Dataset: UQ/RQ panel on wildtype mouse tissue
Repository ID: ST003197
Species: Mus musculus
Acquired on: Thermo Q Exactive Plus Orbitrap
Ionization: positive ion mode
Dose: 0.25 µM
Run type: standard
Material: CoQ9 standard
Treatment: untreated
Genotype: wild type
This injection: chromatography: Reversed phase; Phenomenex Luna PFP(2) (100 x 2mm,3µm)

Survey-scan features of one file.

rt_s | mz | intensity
537 | 787.586 | 4.7e4
537 | 925.705 | 5.3e4
538 | 924.744 | 4.5e4
540 | 899.727 | 4.3e4
541 | 925.697 | 6.2e4
543 | 879.652 | 5.8e4
543 | 909.697 | 3.3e5
543 | 907.680 | 2.4e5
543 | 894.719 | 2.2e5
543 | 891.697 | 2.2e5
543 | 883.681 | 1.8e5
543 | 912.717 | 1.6e5
543 | 913.720 | 1.6e5
543 | 922.750 | 1.3e5
543 | 905.658 | 1.1e5
543 | 931.682 | 1.0e5
543 | 889.677 | 1.0e5
543 | 925.700 | 7.9e4
543 | 866.691 | 7.6e4
543 | 929.675 | 5.4e4
543 | 841.694 | 5.3e4
543 | 785.573 | 5.1e4
543 | 863.651 | 4.7e4
543 | 799.577 | 4.7e4
543 | 801.597 | 4.6e4
543 | 839.650 | 4.6e4
543 | 890.659 | 4.4e4
543 | 610.595 | 5.5e4
543 | 916.690 | 5.2e4
545 | 949.688 | 5.3e4
545 | 899.731 | 4.6e4
546 | 903.646 | 4.2e4
547 | 813.609 | 4.2e4
550 | 923.759 | 1.3e5
550 | 887.696 | 7.0e4
550 | 929.674 | 5.0e4
550 | 610.594 | 4.6e4
550 | 899.723 | 4.6e4
550 | 945.729 | 4.2e4
550 | 811.578 | 4.1e4
550 | 890.663 | 4.0e4
551 | 855.645 | 4.3e4
553 | 899.712 | 4.3e4
553 | 813.604 | 4.2e4
553 | 925.697 | 7.6e4
553 | 927.711 | 5.8e4
553 | 879.652 | 4.8e4
555 | 855.639 | 4.5e4
556 | 863.645 | 4.3e4
556 | 903.643 | 4.0e4
557 | 610.597 | 4.9e4
558 | 841.695 | 5.3e4
558 | 929.673 | 5.1e4
558 | 863.652 | 4.9e4
558 | 926.697 | 4.8e4
559 | 811.582 | 4.3e4
560 | 610.598 | 4.4e4
560 | 855.648 | 4.3e4
560 | 899.728 | 4.8e4
560 | 785.574 | 4.0e4
562 | 879.651 | 4.3e4
563 | 855.640 | 4.0e4
564 | 925.698 | 6.7e4
565 | 879.652 | 4.8e4
565 | 610.593 | 4.4e4
566 | 879.625 | 4.7e4
566 | 855.650 | 4.2e4
568 | 926.698 | 4.4e4
569 | 863.653 | 4.2e4
569 | 879.653 | 4.6e4
572 | 926.702 | 4.0e4
572 | 879.626 | 5.2e4
574 | 899.736 | 4.1e4
574 | 906.662 | 6.7e4
574 | 863.652 | 4.8e4
574 | 799.577 | 4.6e4
574 | 890.661 | 4.6e4
574 | 947.688 | 4.3e4
574 | 855.648 | 4.4e4
576 | 925.697 | 8.2e4
576 | 941.726 | 6.9e4
576 | 841.694 | 5.4e4
576 | 929.673 | 5.4e4
576 | 879.652 | 5.4e4
576 | 855.640 | 5.1e4
576 | 839.666 | 4.6e4
576 | 872.757 | 4.5e4
576 | 945.722 | 4.5e4
576 | 903.652 | 4.2e4
576 | 811.576 | 4.0e4
576 | 925.715 | 6.6e4
576 | 610.597 | 4.8e4
576 | 813.598 | 4.3e4
579 | 785.571 | 4.4e4
579 | 940.745 | 6.6e4
579 | 947.689 | 4.1e4
579 | 813.606 | 4.0e4
580 | 925.714 | 5.3e4
581 | 925.695 | 5.1e4
581 | 925.716 | 4.7e4
583 | 908.704 | 4.3e4
583 | 789.624 | 5.1e4
583 | 632.776 | 5.6e4
583 | 921.762 | 5.0e4
585 | 788.619 | 1.2e5
585 | 601.523 | 5.6e4
585 | 758.571 | 4.4e4
586 | 760.584 | 9.1e4
586 | 814.640 | 7.3e4
586 | 786.602 | 1.0e5
586 | 787.597 | 5.0e4
587 | 836.541 | 6.6e4
587 | 812.549 | 4.6e4
590 | 941.485 | 4.0e4
601 | 909.546 | 6.4e4
618 | 663.455 | 7.9e5
618 | 647.460 | 3.0e5
618 | 680.482 | 1.1e5
618 | 708.508 | 9.0e4
618 | 641.367 | 5.0e4
628 | 647.460 | 1.1e5
631 | 663.454 | 1.4e5
639 | 647.460 | 1.0e5
641 | 663.455 | 1.7e5
644 | 647.460 | 1.1e5
648 | 663.455 | 3.4e5
648 | 647.460 | 1.7e5
648 | 857.759 | 5.6e4
648 | 680.482 | 5.5e4
648 | 641.367 | 5.4e4
648 | 601.523 | 4.4e4
648 | 855.742 | 4.2e4
649 | 701.410 | 4.0e4
658 | 663.455 | 3.9e5
658 | 647.460 | 1.9e5
658 | 680.482 | 6.6e4
662 | 647.460 | 7.9e4
664 | 701.410 | 4.4e4
673 | 663.455 | 4.6e5
673 | 647.460 | 2.1e5
673 | 680.482 | 7.1e4
680 | 663.455 | 5.1e5
680 | 647.460 | 2.2e5
680 | 680.482 | 7.4e4
681 | 701.410 | 5.2e4
687 | 641.366 | 1.3e5
687 | 685.390 | 1.2e5
687 | 680.482 | 1.1e5
687 | 729.419 | 9.3e4
687 | 625.393 | 7.9e4
687 | 701.410 | 7.3e4
687 | 773.446 | 7.0e4
687 | 669.420 | 6.2e4
687 | 713.447 | 5.3e4
687 | 663.455 | 5.7e5
687 | 647.460 | 2.8e5
687 | 708.508 | 9.4e4
